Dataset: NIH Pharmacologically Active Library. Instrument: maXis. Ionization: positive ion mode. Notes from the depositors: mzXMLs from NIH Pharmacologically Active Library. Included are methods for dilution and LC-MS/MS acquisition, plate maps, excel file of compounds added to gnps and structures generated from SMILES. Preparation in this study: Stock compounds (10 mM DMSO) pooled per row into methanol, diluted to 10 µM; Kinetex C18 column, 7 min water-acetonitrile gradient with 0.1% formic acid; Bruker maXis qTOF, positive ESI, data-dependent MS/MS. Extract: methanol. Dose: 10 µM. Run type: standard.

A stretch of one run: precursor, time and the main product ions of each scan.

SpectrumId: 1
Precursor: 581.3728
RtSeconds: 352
mz_values: [111.043, 124.954, 156.079, 158.966, 171.182, 227.115, 243.118, 266.138, 293.135, 300.142, 307.144, 331.162, 338.096, 340.189, 375.196, 376.195, 397.322, 510.282]
intensity_values: [60, 44, 44, 51, 48, 51, 55, 51, 43, 60, 59, 53, 53, 45, 100, 46, 51, 57]

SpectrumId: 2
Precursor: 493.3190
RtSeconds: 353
mz_values: [101.060, 141.045, 142.064, 166.211, 171.062, 206.072, 216.091, 237.087, 243.124, 248.103, 250.183, 286.201, 306.847, 335.991, 352.269, 357.243, 371.029, 493.312]
intensity_values: [9, 7, 8, 7, 7, 7, 8, 11, 7, 8, 7, 7, 8, 8, 8, 7, 7, 100]

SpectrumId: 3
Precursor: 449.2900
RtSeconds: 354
mz_values: [82.073, 142.061, 145.016, 169.100, 172.063, 190.029, 219.097, 233.095, 235.991, 242.065, 243.147, 294.848, 363.109, 365.152, 386.107, 402.124, 442.242, 449.288]
intensity_values: [35, 38, 35, 38, 38, 43, 35, 37, 39, 37, 35, 42, 35, 41, 39, 42, 43, 100]

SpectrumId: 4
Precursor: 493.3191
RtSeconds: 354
mz_values: [93.959, 111.905, 122.111, 142.064, 151.011, 155.068, 173.132, 207.025, 222.018, 240.065, 255.000, 282.018, 282.065, 383.152, 388.669, 455.066, 476.828, 493.315]
intensity_values: [16, 20, 19, 19, 16, 16, 18, 16, 16, 17, 16, 16, 17, 16, 19, 21, 18, 100]

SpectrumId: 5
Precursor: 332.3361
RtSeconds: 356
mz_values: [120.068, 176.115, 184.117, 188.115, 202.081, 228.930, 230.156, 233.780, 240.261, 241.265, 256.176, 260.188, 270.190, 272.193, 286.217, 287.219, 303.187, 314.214]
intensity_values: [21, 27, 21, 22, 21, 25, 22, 21, 28, 26, 21, 22, 58, 23, 82, 21, 30, 100]

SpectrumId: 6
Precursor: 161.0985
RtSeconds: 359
mz_values: [94.938, 101.945, 103.055, 115.060, 116.069, 118.072, 121.065, 121.088, 127.058, 128.062, 131.049, 141.071, 144.049, 145.069, 146.073, 146.094, 161.098]
intensity_values: [30, 48, 50, 55, 37, 39, 100, 19, 34, 97, 61, 45, 54, 85, 38, 10, 14]

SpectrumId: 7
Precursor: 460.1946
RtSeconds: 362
mz_values: [116.059, 145.025, 189.120, 201.016, 202.092, 202.894, 229.192, 233.022, 240.109, 280.163, 316.017, 318.829, 337.167, 341.243, 347.181, 394.333, 411.211, 446.471]
intensity_values: [67, 70, 98, 65, 100, 74, 70, 65, 63, 79, 70, 75, 81, 67, 95, 65, 70, 93]

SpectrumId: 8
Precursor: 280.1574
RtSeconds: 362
mz_values: [105.065, 120.044, 122.026, 124.039, 140.022, 140.042, 141.064, 149.024, 151.025, 153.060, 166.011, 168.028, 169.034, 170.032, 188.228, 218.047, 224.087, 249.155]
intensity_values: [8, 8, 15, 13, 8, 14, 8, 8, 8, 8, 8, 100, 13, 7, 7, 8, 12, 9]

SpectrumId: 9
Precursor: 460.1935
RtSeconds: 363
mz_values: [112.109, 135.926, 139.041, 140.083, 155.053, 161.116, 185.077, 213.048, 219.080, 302.875, 310.189, 320.912, 348.361, 390.264, 407.189, 434.849, 451.194, 460.189]
intensity_values: [15, 14, 12, 17, 14, 18, 14, 12, 15, 13, 15, 14, 18, 13, 17, 15, 14, 100]

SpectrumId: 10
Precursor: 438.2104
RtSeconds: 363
mz_values: [85.961, 102.091, 103.097, 141.070, 153.071, 165.072, 166.049, 166.078, 175.105, 179.088, 180.082, 181.102, 182.106, 184.114, 218.038, 268.106, 283.263, 340.326]
intensity_values: [12, 13, 12, 19, 18, 50, 11, 66, 11, 11, 11, 100, 56, 10, 12, 14, 13, 12]

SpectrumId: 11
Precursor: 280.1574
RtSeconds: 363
mz_values: [55.975, 101.951, 122.043, 124.043, 134.097, 137.068, 145.025, 149.032, 163.159, 168.029, 169.035, 184.901, 197.087, 207.088, 208.123, 224.085, 224.102, 248.872]
intensity_values: [21, 19, 16, 15, 18, 18, 21, 19, 25, 100, 16, 16, 16, 15, 17, 21, 15, 23]

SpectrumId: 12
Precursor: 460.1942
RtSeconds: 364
mz_values: [98.068, 117.069, 133.103, 147.123, 152.954, 165.084, 223.066, 238.283, 247.207, 256.844, 268.987, 287.145, 323.226, 387.810, 418.300, 436.236, 458.192, 460.189]
intensity_values: [24, 19, 19, 19, 21, 21, 18, 21, 21, 23, 17, 19, 23, 17, 18, 18, 20, 100]

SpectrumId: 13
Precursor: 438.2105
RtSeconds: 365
mz_values: [59.062, 115.055, 122.017, 137.098, 143.052, 154.808, 165.069, 166.078, 167.079, 178.080, 179.082, 180.088, 181.101, 182.104, 203.119, 315.158, 340.317, 395.079]
intensity_values: [17, 13, 12, 11, 13, 12, 26, 42, 11, 11, 23, 19, 100, 47, 12, 12, 11, 12]

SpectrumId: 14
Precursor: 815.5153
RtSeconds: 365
mz_values: [156.945, 162.991, 178.120, 233.062, 250.939, 259.155, 302.903, 342.881, 399.133, 420.162, 435.210, 441.866, 460.218, 546.036, 611.097, 637.678, 811.534, 815.513]
intensity_values: [15, 15, 17, 12, 16, 13, 17, 16, 14, 16, 18, 13, 13, 13, 12, 12, 13, 100]

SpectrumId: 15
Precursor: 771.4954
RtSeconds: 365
mz_values: [55.082, 115.083, 203.010, 331.164, 334.872, 357.134, 375.805, 379.123, 443.805, 460.192, 656.062, 685.360, 703.003, 707.744, 752.340, 758.895, 768.845, 769.005]
intensity_values: [81, 74, 68, 66, 73, 87, 82, 56, 66, 68, 61, 100, 56, 63, 63, 56, 66, 82]

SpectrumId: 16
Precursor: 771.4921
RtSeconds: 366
mz_values: [199.093, 243.116, 261.177, 271.148, 273.135, 301.157, 302.131, 342.262, 358.885, 364.947, 364.992, 407.771, 495.181, 516.238, 693.001, 696.994, 757.102, 768.536]
intensity_values: [100, 88, 82, 72, 79, 79, 74, 70, 77, 70, 88, 72, 95, 79, 79, 68, 81, 72]

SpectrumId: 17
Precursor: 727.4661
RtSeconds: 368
mz_values: [128.038, 175.144, 230.121, 237.976, 243.128, 259.126, 287.148, 303.152, 338.894, 371.155, 375.180, 392.192, 421.215, 585.963, 685.426, 687.467, 718.228, 727.456]
intensity_values: [9, 9, 12, 9, 8, 7, 7, 8, 7, 8, 7, 8, 7, 8, 12, 9, 8, 100]

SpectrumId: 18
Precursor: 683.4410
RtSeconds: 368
mz_values: [76.902, 126.024, 127.045, 141.057, 155.065, 171.070, 200.102, 216.102, 229.104, 243.120, 265.953, 271.150, 287.144, 331.175, 542.033, 597.327, 681.494, 683.432]
intensity_values: [6, 5, 5, 5, 6, 4, 8, 5, 5, 11, 4, 5, 4, 6, 5, 13, 5, 100]

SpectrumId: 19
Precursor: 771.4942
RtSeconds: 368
mz_values: [171.072, 222.908, 250.170, 301.134, 350.880, 358.975, 359.205, 361.884, 379.320, 381.000, 402.307, 403.946, 461.546, 462.277, 497.273, 498.837, 652.487, 683.410]
intensity_values: [74, 70, 59, 100, 64, 67, 61, 57, 66, 64, 66, 77, 61, 80, 67, 72, 59, 64]

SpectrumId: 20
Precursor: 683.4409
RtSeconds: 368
mz_values: [170.092, 199.095, 214.115, 229.115, 234.114, 243.115, 257.137, 258.143, 287.140, 331.159, 401.202, 419.248, 525.061, 557.289, 597.331, 598.326, 680.680, 683.434]
intensity_values: [5, 4, 4, 3, 3, 6, 3, 4, 5, 5, 3, 3, 4, 3, 4, 5, 3, 100]

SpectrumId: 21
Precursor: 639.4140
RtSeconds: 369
mz_values: [155.074, 170.091, 172.073, 198.175, 201.069, 203.168, 214.123, 227.126, 259.113, 265.898, 428.233, 479.383, 553.127, 553.305, 554.292, 555.314, 582.692, 636.416]
intensity_values: [52, 52, 54, 52, 50, 51, 51, 49, 49, 58, 51, 55, 50, 65, 100, 56, 52, 52]

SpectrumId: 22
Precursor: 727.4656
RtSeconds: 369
mz_values: [129.994, 155.063, 186.091, 215.129, 282.058, 297.969, 298.836, 301.145, 342.236, 357.186, 363.249, 440.202, 460.170, 634.029, 646.331, 685.431, 686.445, 725.469]
intensity_values: [50, 37, 40, 62, 37, 42, 36, 39, 45, 42, 42, 38, 54, 37, 36, 100, 54, 39]

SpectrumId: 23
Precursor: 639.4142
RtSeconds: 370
mz_values: [142.057, 171.066, 177.025, 183.092, 188.953, 196.005, 199.093, 200.103, 207.074, 215.088, 271.155, 287.144, 419.163, 513.240, 518.810, 553.298, 554.304, 639.408]
intensity_values: [8, 5, 5, 7, 5, 6, 8, 13, 6, 7, 13, 6, 6, 5, 5, 22, 5, 100]

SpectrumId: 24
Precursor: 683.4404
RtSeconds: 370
mz_values: [143.083, 204.940, 231.957, 264.245, 303.130, 321.201, 326.106, 329.006, 355.342, 383.168, 388.293, 390.012, 414.284, 477.020, 484.180, 597.344, 679.447, 683.433]
intensity_values: [11, 11, 11, 13, 14, 11, 11, 11, 12, 12, 11, 13, 11, 15, 12, 15, 12, 100]

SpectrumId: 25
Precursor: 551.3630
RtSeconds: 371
mz_values: [115.966, 127.036, 139.182, 140.083, 179.043, 181.129, 185.085, 186.083, 287.155, 302.958, 340.894, 341.148, 408.857, 425.227, 450.518, 452.971, 465.241, 479.261]
intensity_values: [56, 55, 71, 57, 64, 55, 57, 100, 58, 56, 70, 51, 52, 52, 53, 57, 57, 60]

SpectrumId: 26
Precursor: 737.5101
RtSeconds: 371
mz_values: [133.082, 181.049, 237.176, 301.211, 315.925, 320.869, 349.183, 362.885, 442.280, 452.755, 485.293, 501.744, 503.221, 509.846, 515.321, 579.105, 668.040, 734.768]
intensity_values: [81, 76, 100, 66, 61, 61, 71, 69, 79, 69, 68, 74, 68, 65, 87, 76, 63, 73]

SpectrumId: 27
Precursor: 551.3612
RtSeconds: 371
mz_values: [111.044, 115.964, 125.059, 171.065, 183.094, 214.121, 235.065, 250.854, 257.102, 280.936, 315.182, 333.748, 342.145, 425.214, 465.247, 467.239, 549.343, 551.357]
intensity_values: [6, 8, 5, 11, 5, 5, 5, 5, 6, 6, 5, 8, 6, 9, 14, 5, 6, 100]

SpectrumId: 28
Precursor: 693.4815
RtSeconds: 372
mz_values: [163.006, 181.067, 183.084, 233.208, 301.140, 302.141, 363.974, 367.136, 367.216, 414.276, 417.938, 419.176, 420.179, 432.883, 516.256, 528.305, 608.257, 693.474]
intensity_values: [8, 7, 7, 10, 15, 8, 8, 9, 8, 9, 8, 7, 8, 10, 9, 11, 10, 100]

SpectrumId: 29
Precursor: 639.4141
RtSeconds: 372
mz_values: [133.082, 215.086, 260.888, 284.134, 285.266, 300.121, 301.141, 307.185, 322.854, 324.189, 388.281, 411.174, 430.857, 433.244, 461.196, 553.271, 636.889, 639.411]
intensity_values: [11, 12, 10, 12, 11, 12, 13, 11, 14, 10, 14, 15, 10, 13, 10, 12, 12, 100]

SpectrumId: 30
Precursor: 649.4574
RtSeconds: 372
mz_values: [133.082, 236.854, 307.866, 315.204, 325.172, 337.063, 342.380, 345.788, 373.871, 389.120, 419.179, 430.237, 481.311, 541.224, 565.928, 588.342, 605.007, 649.450]
intensity_values: [7, 7, 8, 8, 7, 8, 8, 6, 7, 9, 8, 7, 7, 8, 7, 7, 7, 100]

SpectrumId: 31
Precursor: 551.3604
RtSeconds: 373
mz_values: [117.964, 127.037, 199.098, 219.180, 261.190, 286.144, 287.144, 368.220, 377.141, 395.483, 397.182, 441.522, 449.280, 465.250, 503.073, 505.975, 549.305, 551.357]
intensity_values: [6, 7, 6, 6, 6, 8, 10, 6, 7, 7, 7, 8, 8, 9, 6, 7, 7, 100]

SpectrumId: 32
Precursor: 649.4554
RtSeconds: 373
mz_values: [135.006, 176.990, 223.051, 247.934, 277.216, 354.161, 354.262, 356.157, 356.202, 369.952, 379.860, 442.204, 479.278, 523.699, 542.447, 566.098, 595.785, 649.449]
intensity_values: [7, 8, 7, 9, 8, 7, 9, 7, 9, 7, 7, 7, 7, 7, 7, 7, 9, 100]

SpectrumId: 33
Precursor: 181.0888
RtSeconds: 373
mz_values: [95.085, 107.052, 108.048, 111.909, 120.074, 156.001]
intensity_values: [17, 100, 15, 5, 19, 16]

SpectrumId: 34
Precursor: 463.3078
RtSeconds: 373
mz_values: [98.955, 127.035, 137.063, 139.119, 171.067, 172.066, 173.077, 180.155, 199.096, 220.094, 267.090, 267.995, 271.221, 329.847, 348.160, 385.290, 426.176, 463.305]
intensity_values: [18, 22, 17, 15, 13, 15, 13, 16, 14, 16, 16, 13, 13, 13, 13, 15, 14, 100]

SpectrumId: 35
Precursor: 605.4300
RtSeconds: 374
mz_values: [153.087, 193.242, 220.189, 305.131, 310.140, 312.181, 315.191, 315.237, 316.192, 331.157, 365.023, 419.677, 437.704, 448.947, 472.259, 513.177, 596.392, 605.424]
intensity_values: [4, 4, 5, 4, 4, 10, 29, 4, 4, 4, 5, 5, 5, 4, 4, 5, 4, 100]

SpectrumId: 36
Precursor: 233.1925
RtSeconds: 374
mz_values: [91.055, 91.904, 119.087, 125.009, 130.141, 133.066, 133.098, 134.067, 143.084, 148.085, 162.040, 163.861, 187.113, 201.130, 203.171, 217.160, 218.161, 233.190]
intensity_values: [10, 12, 23, 12, 13, 25, 15, 11, 11, 10, 10, 10, 11, 32, 11, 100, 24, 68]

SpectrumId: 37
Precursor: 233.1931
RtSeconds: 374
mz_values: [65.975, 105.072, 120.092, 128.064, 133.068, 143.085, 144.101, 146.036, 160.083, 189.123, 201.125, 202.136, 203.149, 217.078, 217.158, 218.166, 220.177, 233.190]
intensity_values: [14, 19, 20, 27, 14, 25, 18, 16, 14, 14, 22, 15, 16, 16, 100, 36, 16, 52]

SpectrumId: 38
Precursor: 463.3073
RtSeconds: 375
mz_values: [71.090, 101.943, 111.987, 114.989, 127.034, 186.080, 195.097, 201.066, 250.173, 285.827, 340.916, 359.028, 365.150, 377.207, 378.197, 419.165, 435.297, 463.301]
intensity_values: [7, 9, 8, 10, 9, 8, 8, 8, 11, 8, 9, 8, 17, 8, 8, 8, 10, 100]

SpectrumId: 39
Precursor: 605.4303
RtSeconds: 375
mz_values: [107.967, 123.136, 158.056, 175.843, 223.134, 309.198, 310.171, 315.206, 322.218, 325.894, 329.204, 333.795, 347.347, 371.404, 373.048, 559.385, 602.845, 605.422]
intensity_values: [13, 19, 13, 15, 18, 16, 15, 18, 13, 13, 16, 14, 13, 22, 15, 13, 14, 100]

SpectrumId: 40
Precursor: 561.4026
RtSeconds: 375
mz_values: [220.938, 226.078, 269.189, 274.040, 305.141, 320.976, 328.976, 332.894, 341.677, 351.029, 380.248, 390.193, 423.010, 462.376, 485.358, 488.855, 559.469, 561.399]
intensity_values: [5, 5, 5, 4, 6, 6, 5, 5, 5, 5, 4, 7, 6, 5, 5, 4, 4, 100]

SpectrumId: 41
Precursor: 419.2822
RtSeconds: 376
mz_values: [130.075, 143.150, 145.102, 164.987, 166.116, 175.144, 181.957, 188.144, 192.833, 202.916, 254.911, 264.993, 293.128, 295.214, 296.131, 308.152, 308.806, 311.231]
intensity_values: [73, 100, 62, 68, 82, 63, 63, 75, 68, 70, 68, 58, 82, 61, 75, 58, 59, 70]

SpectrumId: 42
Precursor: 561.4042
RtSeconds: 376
mz_values: [95.919, 98.060, 202.978, 220.936, 223.104, 282.108, 321.108, 324.795, 378.724, 393.198, 449.441, 451.980, 467.242, 486.135, 486.907, 558.244, 559.370, 561.397]
intensity_values: [9, 7, 7, 8, 7, 9, 7, 7, 9, 8, 7, 8, 8, 8, 7, 7, 7, 100]

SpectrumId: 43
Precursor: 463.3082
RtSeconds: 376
mz_values: [129.072, 140.080, 142.080, 179.115, 187.097, 215.097, 240.992, 270.245, 331.223, 332.970, 337.164, 366.134, 377.219, 383.152, 391.716, 419.175, 437.195, 461.324]
intensity_values: [59, 57, 51, 46, 52, 79, 45, 62, 56, 63, 100, 68, 65, 63, 40, 61, 74, 45]

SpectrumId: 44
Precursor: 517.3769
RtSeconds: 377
mz_values: [140.835, 196.110, 213.106, 250.170, 250.203, 250.929, 265.175, 266.135, 293.166, 331.092, 331.969, 345.999, 350.951, 372.176, 409.900, 417.161, 482.823, 517.371]
intensity_values: [9, 10, 11, 11, 12, 11, 11, 12, 15, 11, 12, 11, 14, 11, 10, 9, 12, 100]

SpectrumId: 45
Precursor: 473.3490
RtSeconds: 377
mz_values: [117.071, 156.071, 164.052, 187.113, 252.784, 291.301, 295.895, 305.023, 305.173, 333.199, 339.147, 347.147, 391.468, 449.103, 453.458, 470.759, 471.325, 473.346]
intensity_values: [12, 12, 9, 12, 11, 9, 9, 13, 9, 8, 8, 9, 9, 8, 12, 9, 9, 100]

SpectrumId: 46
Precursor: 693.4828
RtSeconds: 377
mz_values: [140.904, 205.020, 206.118, 234.861, 275.119, 289.182, 290.185, 293.169, 324.874, 345.185, 349.197, 350.903, 483.160, 558.021, 571.729, 672.126, 691.122, 693.476]
intensity_values: [12, 13, 12, 16, 15, 13, 12, 12, 12, 12, 14, 12, 18, 15, 12, 14, 15, 100]

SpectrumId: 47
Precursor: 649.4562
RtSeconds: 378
mz_values: [97.102, 146.053, 217.043, 222.985, 295.361, 297.074, 301.146, 339.213, 376.825, 377.167, 379.216, 416.198, 476.160, 509.239, 539.775, 591.073, 636.909, 649.450]
intensity_values: [6, 6, 8, 8, 5, 8, 5, 7, 6, 6, 11, 11, 6, 6, 6, 5, 5, 100]

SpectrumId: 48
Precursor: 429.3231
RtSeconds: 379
mz_values: [72.082, 98.975, 99.048, 107.051, 146.819, 162.133, 183.135, 203.004, 214.161, 251.185, 310.052, 310.185, 311.292, 317.314, 359.224, 371.178, 415.200, 429.320]
intensity_values: [14, 13, 18, 12, 11, 17, 14, 11, 14, 11, 17, 13, 12, 12, 13, 15, 12, 100]

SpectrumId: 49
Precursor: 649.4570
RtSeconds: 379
mz_values: [143.063, 179.173, 185.077, 197.009, 207.068, 267.088, 339.218, 379.212, 380.170, 380.197, 380.224, 380.434, 470.725, 471.187, 506.324, 561.255, 604.390, 649.450]
intensity_values: [9, 10, 16, 10, 8, 9, 14, 22, 10, 16, 10, 9, 9, 8, 10, 9, 12, 100]

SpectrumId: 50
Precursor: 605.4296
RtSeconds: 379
mz_values: [128.914, 136.930, 167.066, 172.873, 173.004, 183.100, 250.170, 318.009, 335.153, 339.162, 371.178, 372.168, 437.746, 449.015, 537.240, 592.099, 603.388, 605.422]
intensity_values: [9, 5, 6, 6, 6, 6, 5, 7, 6, 7, 5, 5, 7, 6, 6, 6, 10, 100]

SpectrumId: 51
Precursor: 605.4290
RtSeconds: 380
mz_values: [121.062, 128.959, 177.109, 198.978, 200.956, 218.203, 246.976, 277.129, 305.183, 309.863, 339.149, 346.225, 381.265, 392.224, 410.404, 448.825, 450.775, 493.181]
intensity_values: [64, 87, 74, 69, 61, 87, 82, 79, 70, 59, 72, 64, 98, 64, 70, 100, 87, 69]

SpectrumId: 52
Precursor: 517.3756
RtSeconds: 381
mz_values: [107.967, 146.111, 185.012, 235.203, 243.945, 253.940, 287.121, 297.249, 320.808, 346.977, 354.251, 373.183, 377.420, 395.701, 405.199, 438.367, 459.838, 504.253]
intensity_values: [77, 100, 75, 79, 91, 84, 84, 81, 86, 81, 74, 74, 75, 74, 86, 82, 93, 88]

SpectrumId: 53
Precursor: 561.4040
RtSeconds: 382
mz_values: [117.090, 125.063, 129.051, 184.090, 212.894, 222.917, 224.910, 262.966, 277.100, 277.206, 279.131, 293.175, 294.171, 360.905, 391.299, 534.871, 547.283, 561.399]
intensity_values: [9, 12, 10, 11, 10, 11, 10, 11, 10, 10, 11, 23, 10, 10, 11, 10, 11, 100]

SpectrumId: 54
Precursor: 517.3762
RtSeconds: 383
mz_values: [164.116, 176.012, 190.917, 227.952, 246.951, 261.107, 292.798, 302.938, 313.183, 313.310, 342.270, 363.041, 395.107, 397.159, 419.791, 447.275, 515.338, 517.371]
intensity_values: [13, 9, 9, 8, 12, 8, 9, 11, 10, 9, 11, 9, 11, 8, 8, 10, 8, 100]

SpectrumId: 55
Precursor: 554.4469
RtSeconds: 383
mz_values: [102.093, 109.124, 123.119, 147.118, 184.166, 222.119, 236.958, 248.869, 251.090, 262.956, 283.259, 289.138, 299.198, 340.322, 341.322, 368.350, 409.216, 429.198]
intensity_values: [35, 35, 55, 28, 31, 30, 31, 31, 30, 36, 67, 30, 35, 100, 59, 31, 33, 30]

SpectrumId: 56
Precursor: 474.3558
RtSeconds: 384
mz_values: [147.116, 170.987, 172.887, 176.943, 189.059, 207.065, 218.138, 244.732, 271.165, 277.730, 301.042, 311.294, 313.288, 324.928, 367.816, 369.348, 383.944, 416.271]
intensity_values: [89, 93, 76, 83, 87, 72, 89, 76, 96, 93, 93, 80, 76, 100, 74, 85, 82, 94]

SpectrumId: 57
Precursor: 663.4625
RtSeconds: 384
mz_values: [147.082, 243.023, 251.049, 277.786, 383.145, 439.206, 483.913, 495.262, 496.268, 507.983, 551.325, 552.324, 573.348, 607.388, 608.410, 621.369, 661.431, 663.469]
intensity_values: [33, 31, 32, 31, 31, 50, 37, 99, 65, 32, 89, 39, 33, 35, 31, 46, 32, 100]

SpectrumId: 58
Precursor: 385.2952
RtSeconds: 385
mz_values: [97.026, 109.064, 116.110, 125.061, 133.073, 139.067, 153.055, 164.081, 181.081, 189.065, 223.170, 255.811, 256.885, 313.926, 343.896, 353.121, 363.113, 385.293]
intensity_values: [11, 10, 11, 10, 10, 12, 16, 10, 9, 12, 11, 10, 13, 10, 12, 13, 13, 100]

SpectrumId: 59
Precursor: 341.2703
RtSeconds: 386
mz_values: [145.047, 147.116, 163.912, 175.076, 179.120, 182.113, 209.011, 233.074, 244.172, 259.046, 259.165, 261.081, 263.095, 273.046, 286.121, 304.335, 322.890, 341.266]
intensity_values: [15, 14, 9, 11, 10, 10, 15, 10, 11, 14, 11, 14, 15, 12, 14, 13, 15, 100]

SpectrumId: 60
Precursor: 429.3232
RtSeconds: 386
mz_values: [101.949, 127.012, 153.985, 176.094, 181.051, 201.015, 230.064, 233.083, 258.940, 283.233, 300.083, 305.211, 311.312, 326.304, 339.219, 346.147, 371.155, 429.319]
intensity_values: [13, 16, 13, 16, 13, 14, 12, 14, 14, 17, 16, 13, 12, 17, 17, 15, 13, 100]

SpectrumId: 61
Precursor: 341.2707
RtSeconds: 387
mz_values: [107.088, 110.978, 127.953, 147.055, 151.966, 161.134, 196.002, 206.201, 234.898, 236.912, 256.111, 264.867, 267.224, 281.200, 287.857, 341.267]
intensity_values: [15, 10, 16, 16, 15, 9, 12, 7, 8, 12, 12, 10, 7, 11, 7, 100]

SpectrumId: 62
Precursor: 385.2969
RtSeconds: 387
mz_values: [97.063, 109.067, 112.088, 134.976, 153.011, 153.057, 155.093, 181.052, 185.963, 199.211, 292.134, 293.138, 294.148, 309.203, 337.222, 341.258, 369.256, 385.291]
intensity_values: [18, 28, 27, 14, 23, 19, 20, 18, 23, 15, 18, 20, 17, 19, 15, 15, 19, 100]

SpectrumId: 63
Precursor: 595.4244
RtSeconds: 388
mz_values: [107.973, 135.110, 215.103, 222.157, 226.767, 235.111, 236.141, 258.134, 267.201, 309.202, 310.211, 326.160, 368.812, 445.958, 482.290, 483.291, 532.246, 592.864]
intensity_values: [28, 21, 22, 21, 21, 23, 22, 28, 21, 100, 54, 24, 23, 22, 21, 22, 24, 22]

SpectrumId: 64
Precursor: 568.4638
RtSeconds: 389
mz_values: [78.971, 95.976, 102.091, 123.118, 128.113, 130.073, 151.126, 283.135, 290.210, 297.235, 311.295, 312.303, 328.318, 368.352, 369.354, 370.358, 394.363, 568.457]
intensity_values: [7, 9, 15, 29, 8, 7, 8, 8, 12, 10, 58, 15, 9, 100, 24, 9, 11, 12]

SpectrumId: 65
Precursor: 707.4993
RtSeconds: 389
mz_values: [148.825, 211.218, 211.873, 277.212, 314.127, 316.226, 317.228, 352.224, 355.283, 361.234, 407.952, 455.214, 525.300, 582.371, 624.672, 660.438, 671.434, 707.492]
intensity_values: [4, 4, 4, 4, 5, 4, 4, 4, 6, 5, 4, 5, 5, 4, 4, 6, 5, 100]

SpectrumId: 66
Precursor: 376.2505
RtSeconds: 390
mz_values: [57.955, 100.994, 106.073, 109.105, 119.088, 130.996, 136.113, 137.091, 143.090, 146.099, 204.096, 222.171, 238.111, 264.120, 279.041, 317.119, 354.315, 376.247]
intensity_values: [28, 30, 27, 30, 28, 39, 50, 31, 28, 28, 31, 38, 28, 38, 33, 32, 30, 100]

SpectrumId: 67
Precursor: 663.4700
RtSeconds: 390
mz_values: [191.027, 327.062, 332.012, 367.712, 376.245, 380.135, 383.142, 384.128, 403.154, 439.196, 481.260, 495.266, 532.407, 533.376, 551.332, 617.352, 661.410, 663.463]
intensity_values: [4, 5, 4, 4, 10, 3, 14, 4, 3, 8, 6, 16, 4, 3, 5, 4, 4, 100]

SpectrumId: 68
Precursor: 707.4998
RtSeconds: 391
mz_values: [82.001, 260.133, 267.168, 277.129, 292.992, 335.120, 355.280, 356.322, 374.926, 405.131, 422.327, 439.221, 457.289, 511.942, 550.509, 551.318, 586.764, 634.059]
intensity_values: [88, 79, 62, 66, 85, 61, 72, 74, 64, 100, 64, 82, 74, 66, 93, 67, 69, 75]

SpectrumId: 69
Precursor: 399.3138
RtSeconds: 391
mz_values: [124.985, 155.046, 160.092, 197.126, 217.785, 225.866, 233.801, 252.977, 268.898, 288.117, 327.945, 330.078, 331.215, 345.769, 352.205, 359.239, 370.281, 373.286]
intensity_values: [71, 77, 77, 81, 79, 81, 75, 73, 79, 79, 77, 71, 77, 87, 100, 69, 96, 69]

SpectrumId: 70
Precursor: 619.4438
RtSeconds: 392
mz_values: [148.078, 149.060, 164.073, 251.024, 286.838, 307.203, 327.019, 337.716, 361.230, 386.913, 409.828, 420.117, 515.655, 524.191, 548.350, 579.315, 602.865, 619.439]
intensity_values: [2, 2, 2, 2, 2, 2, 2, 2, 2, 3, 2, 2, 2, 2, 2, 2, 2, 100]

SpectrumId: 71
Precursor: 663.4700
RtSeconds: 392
mz_values: [252.069, 279.138, 295.108, 327.070, 376.236, 376.975, 381.207, 383.146, 384.123, 412.059, 439.208, 441.212, 492.152, 495.264, 496.261, 518.076, 551.327, 663.463]
intensity_values: [8, 7, 6, 10, 7, 6, 6, 9, 7, 7, 11, 6, 6, 28, 14, 7, 16, 100]

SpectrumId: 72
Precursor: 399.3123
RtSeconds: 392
mz_values: [51.047, 157.015, 157.092, 170.059, 174.126, 177.109, 201.078, 221.120, 255.827, 267.845, 300.914, 301.166, 315.098, 355.804, 380.015, 397.234, 397.333, 397.686]
intensity_values: [71, 100, 69, 81, 69, 65, 64, 86, 59, 84, 62, 55, 57, 81, 55, 65, 78, 67]

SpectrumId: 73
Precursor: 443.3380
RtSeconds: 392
mz_values: [109.099, 154.996, 155.803, 162.128, 165.148, 213.050, 215.141, 290.005, 292.842, 311.280, 324.197, 330.212, 341.232, 344.113, 357.175, 359.258, 421.162, 443.332]
intensity_values: [15, 14, 15, 14, 14, 15, 12, 12, 15, 17, 12, 16, 16, 12, 12, 12, 13, 100]

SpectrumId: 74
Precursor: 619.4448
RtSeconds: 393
mz_values: [156.947, 234.998, 263.069, 329.207, 343.228, 356.100, 394.984, 421.280, 423.018, 474.567, 491.075, 510.273, 514.417, 569.722, 615.874, 616.743, 616.867, 619.439]
intensity_values: [9, 8, 9, 8, 8, 8, 10, 11, 11, 11, 11, 8, 9, 11, 8, 8, 12, 100]
